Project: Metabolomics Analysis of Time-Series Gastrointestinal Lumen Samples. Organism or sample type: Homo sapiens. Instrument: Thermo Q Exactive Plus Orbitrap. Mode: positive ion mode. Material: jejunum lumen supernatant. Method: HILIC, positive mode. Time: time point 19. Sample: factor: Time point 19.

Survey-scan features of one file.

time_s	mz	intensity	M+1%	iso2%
248	214.1126	1.6e5	-	-
249	60.0447	9.2e5	-	-
249	74.0966	1.7e6	-	-
249	101.0793	5.9e5	-	-
250	214.0332	5.8e5	-	-
250	100.0774	1.6e5	-	-
250	78.0422	1.3e5	-	-
251	88.1123	1.0e6	-	-
251	152.1285	1.4e5	-	-
252	118.1229	2.2e5	-	-
253	60.0447	9.8e5	-	-
253	214.0357	4.7e5	-	-
253	108.0810	1.7e5	-	-
253	74.0966	1.7e6	-	-
253	214.1475	5.3e5	-	-
254	100.0777	1.5e5	-	-
254	92.0371	3.3e5	-	-
255	77.0387	1.6e6	-	-
255	223.9886	2.6e5	-	-
256	170.1179	1.7e5	-	-
256	101.0793	6.1e5	-	-
256	61.0400	5.7e5	-	-
256	88.1123	1.2e6	8	-
256	151.0969	7.7e5	-	-
256	214.0324	6.2e5	-	-
256	214.1445	5.3e5	-	-
256	196.1553	2.3e5	-	-
256	214.0676	1.7e5	-	-
256	80.9481	1.7e5	-	-
256	77.0388	1.8e6	7	-
256	102.1280	1.5e6	-	-
257	61.0400	6.5e5	-	-
257	214.1497	5.3e5	9	-
257	74.0966	1.7e6	-	-
257	116.1073	1.6e5	-	-
258	74.0966	1.7e6	-	-
258	101.0793	5.9e5	4	-
258	102.1280	1.7e6	-	-
258	88.1123	1.4e6	-	-
258	200.1925	1.4e5	-	-
259	123.1000	8.4e5	-	-
259	146.9807	8.1e5	-	-
259	214.1482	6.4e5	-	-
259	156.1388	1.9e5	-	-
260	101.0794	5.1e5	-	-
260	77.0387	1.6e6	-	-
261	61.0400	6.0e5	-	-
261	214.0348	5.5e5	8	-
261	100.0776	1.7e5	-	-
262	77.0388	1.4e6	-	-
262	151.0969	8.9e5	-	-
262	214.0299	4.3e5	-	-
262	101.0793	6.3e5	-	-
262	239.1493	2.0e5	-	-
262	146.9807	7.8e5	-	-
263	74.0966	1.7e6	-	-
263	60.0448	9.8e5	-	-
263	61.0400	7.7e5	-	-
263	256.1760	1.3e5	-	-
263	196.1809	1.4e5	-	-
264	230.1409	3.4e5	23	-
264	77.0387	1.7e6	-	-
264	74.0966	1.6e6	6	-
264	214.0330	5.8e5	-	-
264	60.0448	8.5e5	-	-
264	122.1008	1.9e5	-	-
265	142.0042	1.7e5	-	-
266	214.0357	3.8e5	-	-
266	196.1807	1.3e5	-	-
266	60.0447	8.2e5	-	-
266	100.0778	1.3e5	-	-
266	302.2335	2.1e6	19	-
266	100.1123	1.9e5	-	-
266	142.0039	1.3e5	-	-
267	88.1124	8.9e5	-	-
267	135.1019	8.3e5	-	-
267	80.1342	5.8e5	-	-
267	466.2999	1.9e5	-	-
268	188.1648	1.9e5	-	-
268	501.3366	1.7e5	38	-
269	74.0966	1.7e6	-	-
269	197.0673	3.5e5	-	-
269	194.1180	1.5e5	-	-
269	77.0388	1.7e6	8	-
269	101.0794	5.3e5	-	-
270	88.1123	1.2e6	-	-
270	80.1342	8.1e5	-	-
270	89.0599	2.3e5	-	-
270	245.0923	2.2e5	-	-
270	146.9807	1.0e6	-	-
270	72.0810	2.1e5	-	-
271	60.0447	8.9e5	-	-
271	214.0303	5.2e5	-	-
271	214.1446	5.2e5	-	-
271	77.0388	1.5e6	-	-
272	61.0400	6.1e5	-	-
273	151.0618	4.4e5	-	-
273	472.3046	4.3e5	-	-
273	78.0422	1.3e5	-	-
273	121.9665	2.0e5	-	-
273	192.1025	1.5e5	-	-
274	61.0400	6.7e5	-	-
274	214.0325	6.6e5	-	-
274	283.1044	3.6e5	-	-
274	386.2912	2.3e5	-	-
274	473.3079	1.3e5	-	-
274	495.3804	9.6e5	34	-
274	173.0476	2.0e5	-	-
274	214.0675	1.6e5	-	-
275	432.3119	1.7e6	27	6
275	414.3012	3.7e5	30	-
275	149.9716	1.5e5	-	-
276	453.3446	4.4e5	29	-
276	123.1004	8.7e5	-	-
276	125.0712	2.4e5	-	-
276	494.3486	2.0e5	-	-
277	171.0496	1.7e5	-	-
277	147.9736	1.6e5	-	-
277	74.0966	1.7e6	-	-
277	358.2597	6.8e5	24	-
277	501.3367	1.4e5	-	-
277	466.2999	1.8e5	-	-
277	383.4004	1.7e5	-	-
278	214.1092	2.5e5	-	-
279	60.0447	8.7e5	-	-
279	139.0506	1.7e5	-	-
279	124.8977	2.0e5	-	-
279	126.8956	1.7e5	-	-
279	102.1281	1.7e6	-	-
279	78.0422	1.3e5	-	-
280	123.1000	1.1e6	3	-
280	215.1397	2.4e5	-	-
280	251.0491	1.8e5	-	-
280	101.0793	5.9e5	-	-
280	205.0433	2.1e5	-	-
281	89.0599	2.4e5	-	-
281	74.0966	1.7e6	-	-
281	123.1003	1.0e6	3	-
281	95.0494	4.4e5	-	-
281	206.0516	4.4e5	-	-
281	100.1123	2.0e5	-	-
282	142.1230	6.2e5	6	-
282	214.0676	1.7e5	-	-
283	84.0810	4.0e5	-	-
283	225.0697	3.8e5	-	-
283	60.0448	9.7e5	-	-
283	270.1279	2.1e5	-	-
284	102.1280	2.0e6	-	-
284	88.1123	1.4e6	-	-
284	74.0966	1.7e6	-	-
284	214.1489	6.3e5	-	-
284	77.0388	1.6e6	-	-
284	103.9558	3.0e5	-	-
284	84.0810	4.5e5	-	-
284	290.2697	1.9e5	-	-
284	223.0544	1.3e5	-	-
285	74.0966	1.7e6	-	-
285	130.1594	2.7e5	-	-
285	80.9481	1.4e5	-	-
285	290.2305	1.3e5	-	-
285	92.0371	3.0e5	-	-
285	115.1233	1.6e5	-	-
286	94.0654	1.3e6	-	-
286	214.0293	3.8e5	-	-
286	142.0041	2.1e5	-	-
286	152.1285	1.3e5	-	-
286	78.0421	1.3e5	-	-
287	60.0447	8.6e5	-	-
287	84.0639	3.5e5	-	-
287	94.0654	1.6e6	-	-
287	189.0739	2.2e5	-	-
287	214.1452	5.4e5	-	-
287	121.9665	2.4e5	-	-
288	77.0388	1.6e6	-	-
288	101.0793	6.6e5	-	-
288	214.0677	1.5e5	-	-
288	88.1123	1.5e6	-	-
288	214.1023	1.0e6	-	-
288	214.0330	6.7e5	-	-
288	358.2595	3.0e5	-	-
289	274.2749	5.9e5	-	-
289	123.9647	1.3e5	-	-
290	60.0448	1.1e6	-	-
290	268.2643	5.6e5	19	-
290	494.2868	1.6e5	-	-
290	257.1141	2.5e5	-	-
290	105.9541	1.3e5	-	-
290	735.5899	2.9e5	-	-
291	135.1019	7.6e5	-	-
291	79.0214	3.5e5	-	-
291	100.1123	1.8e5	-	-
291	214.0360	3.7e5	-	-
292	494.3601	8.7e5	-	-
292	497.3868	7.1e5	-	-
292	488.2787	6.1e5	28	-
292	119.0858	3.2e5	-	-
292	123.0807	1.6e5	-	-
292	159.1173	1.4e5	-	-
292	115.0546	1.3e5	-	-
292	131.0859	1.3e5	-	-
292	123.8428	1.3e5	-	-
293	108.0757	9.0e5	-	-
293	91.0545	7.4e5	7	-
293	481.3648	6.7e5	27	-
293	105.0702	5.1e5	-	-
293	339.2693	4.5e5	-	-
293	444.3809	2.2e5	-	-
293	450.4955	2.1e5	-	-
293	116.8350	1.8e5	-	-
293	103.8241	1.7e5	-	-
293	108.0810	1.6e5	-	-
293	133.1016	1.5e5	-	-
293	117.0702	1.4e5	-	-
293	214.0304	5.5e5	-	-
293	103.5754	3.3e5	-	-
293	107.0858	1.7e5	-	-
293	450.2752	1.7e5	-	-
293	93.0702	1.6e5	-	-
293	129.0702	1.5e5	-	-
294	103.5731	5.4e5	-	-
294	108.0781	4.9e5	-	-
294	108.3266	2.6e5	-	-
294	450.1424	2.0e5	-	-
294	201.1643	1.7e5	-	-
294	145.1016	1.6e5	-	-
294	108.3288	1.4e5	-	-
294	286.2749	9.3e5	19	-
294	340.2726	1.5e5	-	-
294	74.0966	2.1e6	-	-
294	72.0810	2.5e5	-	-
294	450.1518	1.5e5	-	-
295	246.2437	1.5e5	-	-
296	78.0422	1.3e5	-	-
296	88.1123	1.5e6	-	-
296	214.1476	6.6e5	-	-
296	200.0745	1.8e5	-	-
297	448.3071	4.1e5	38	-
297	214.1134	1.6e5	-	-
297	493.3651	1.3e5	-	-
298	77.0387	1.8e6	-	-
298	214.0330	6.5e5	8	-
298	430.2967	2.2e5	26	-
298	304.1791	1.5e5	-	-
298	214.1023	1.2e6	-	-
298	181.0533	1.8e5	-	-
298	79.0544	1.4e5	-	-
298	97.0763	1.5e5	-	-
299	60.0447	1.2e6	-	-
299	112.5783	9.1e5	-	-
299	214.1453	6.1e5	-	-
299	95.0858	1.6e5	-	-
299	112.8291	2.6e5	-	-
299	128.0623	1.9e5	-	-
299	112.5808	5.8e5	-	-
299	95.0494	5.0e5	-	-
299	112.8316	1.6e5	-	-
300	84.0810	7.9e5	5	-
301	146.9807	1.1e6	-	-
301	308.1865	1.4e5	-	-
301	118.1229	5.6e5	-	-
301	214.1092	2.1e5	-	-
302	111.0920	4.5e5	-	-
302	74.0966	1.7e6	-	-
302	431.3853	5.7e5	34	-
302	121.9665	2.3e5	-	-
302	105.0450	2.3e5	-	-
302	105.9541	1.4e5	-	-
303	214.1482	6.9e5	11	-
303	494.2864	2.2e5	-	-
303	60.0447	1.1e6	-	-
303	214.0355	5.3e5	-	-
304	84.0810	7.7e5	-	-
304	84.0639	3.8e5	-	-
304	128.1073	2.2e5	-	-
305	77.0388	1.8e6	-	-
305	563.3819	1.4e6	30	-
305	125.1076	2.1e5	-	-
305	136.0485	2.0e6	-	-
305	289.0477	3.2e5	-	-
305	585.3638	2.6e5	-	-
305	113.7311	2.0e5	-	-
305	588.3826	1.4e5	-	-
306	139.0673	1.3e6	-	-
306	172.1197	1.3e6	-	-
306	249.1077	5.6e5	-	-
306	228.1229	4.8e5	-	-
306	163.1333	1.1e6	-	-
306	231.1416	6.7e5	-	-
307	88.1123	1.8e6	-	-
307	175.1386	1.2e6	-	-
307	252.1266	7.6e5	-	-
307	292.0665	4.8e5	-	-
307	255.1454	2.9e5	-	-
307	234.1605	2.5e5	-	-
307	294.0647	1.9e5	-	-
307	295.0855	1.8e5	-	-
307	566.4005	5.8e5	33	-
307	92.0371	4.0e5	-	-
307	116.1437	3.9e5	-	-
307	210.0768	2.4e5	-	-
307	138.0917	2.8e5	-	-
307	116.7368	1.4e5	-	-
308	214.1447	5.6e5	-	-
308	60.0447	1.3e6	-	-
308	104.0708	2.9e5	-	-
308	473.3079	2.1e5	-	-
308	213.2289	1.5e5	-	-
309	114.0915	3.2e5	-	-
309	142.0042	2.3e5	-	-
309	214.0677	1.9e5	-	-
309	214.1161	1.5e5	-	-
309	343.2966	1.4e5	-	-
309	103.1313	2.4e5	-	-
310	508.3639	5.8e5	29	-
310	472.3435	2.4e5	-	-
310	166.0980	1.4e5	-	-
310	254.2233	1.3e5	-	-
310	490.3538	1.3e5	-	-
310	60.0447	1.2e6	-	-
310	128.0821	6.9e5	-	-
310	525.3912	4.0e5	37	-
310	530.3466	2.8e5	-	-
311	553.4223	3.4e5	43	-
311	496.3838	3.0e5	-	-
312	515.3160	2.3e5	-	-
312	114.0916	3.6e5	-	-
313	214.0301	5.3e5	-	-
313	565.3296	1.7e5	-	-
313	100.1123	8.3e5	4	-
313	520.2718	4.1e5	35	-
313	543.3475	3.6e5	35	-
313	542.2540	1.7e5	-	-
313	432.3886	1.3e5	-	-
314	60.0447	1.3e6	-	-
314	495.3804	1.2e6	-	-
314	144.1387	2.9e5	-	-
314	178.1443	1.5e5	-	-
314	89.0422	1.6e5	-	-
314	273.2544	1.4e5	-	-
315	214.1128	1.9e5	-	-
315	494.2865	1.7e5	23	-
315	80.9481	1.4e5	-	-
315	74.0966	1.6e6	-	-
315	77.0388	1.7e6	-	-
315	214.1448	5.0e5	-	-
316	84.0810	1.0e6	-	-
316	223.9887	2.3e5	-	-
316	107.0705	1.5e5	-	-
317	124.0872	5.1e5	5	-
317	88.1123	2.0e6	-	-
318	80.9481	1.3e5	-	-
319	717.5922	9.4e5	37	-
319	214.1092	3.1e5	-	-
319	117.0853	7.8e5	-	-
319	89.1157	1.3e5	-	-
319	77.0388	1.8e6	-	-
320	114.1607	3.5e5	-	-
320	80.0496	2.3e5	-	-
320	545.3629	3.1e5	-	-
320	522.2871	1.7e5	-	-
321	482.2948	1.4e6	26	-
321	464.2842	1.1e6	21	-
321	112.1575	9.7e5	-	-
321	84.0810	9.1e5	-	-
321	60.0812	3.0e5	-	-
321	461.3747	3.7e5	-	-
321	438.2990	3.4e5	-	-
321	148.1143	2.4e5	-	-
321	103.8145	2.2e5	-	-
321	104.4014	1.7e5	-	-
322	60.0447	1.2e6	-	-
322	431.3854	5.2e5	-	-
322	103.8158	2.6e5	-	-
322	104.3998	2.3e5	-	-
322	113.1671	7.9e5	-	-
323	214.1485	8.2e5	-	-
323	478.2998	3.2e5	-	-
323	214.0711	2.8e5	-	-
323	142.0043	2.1e5	-	-
323	559.3787	1.4e5	-	-
324	514.3208	4.1e5	-	-
324	531.3473	3.0e5	-	-
324	536.3025	1.8e5	-	-
324	89.0598	1.5e5	-	-
324	496.3102	1.4e5	-	-
324	88.1123	1.7e6	-	-
324	472.3046	5.4e5	29	-
324	302.1970	1.4e5	-	-
325	137.0462	2.3e5	-	-
325	78.0422	1.4e5	-	-
325	92.0371	2.4e5	-	-
325	230.1410	1.7e5	-	-
325	481.3287	1.6e5	-	-
325	568.3413	1.7e5	-	-
326	88.1123	1.6e6	-	-
326	506.3492	2.2e5	30	-
326	402.2862	1.8e5	-	-
326	544.3411	6.7e5	30	-
327	77.0387	1.8e6	-	-
327	61.0400	5.3e5	-	-
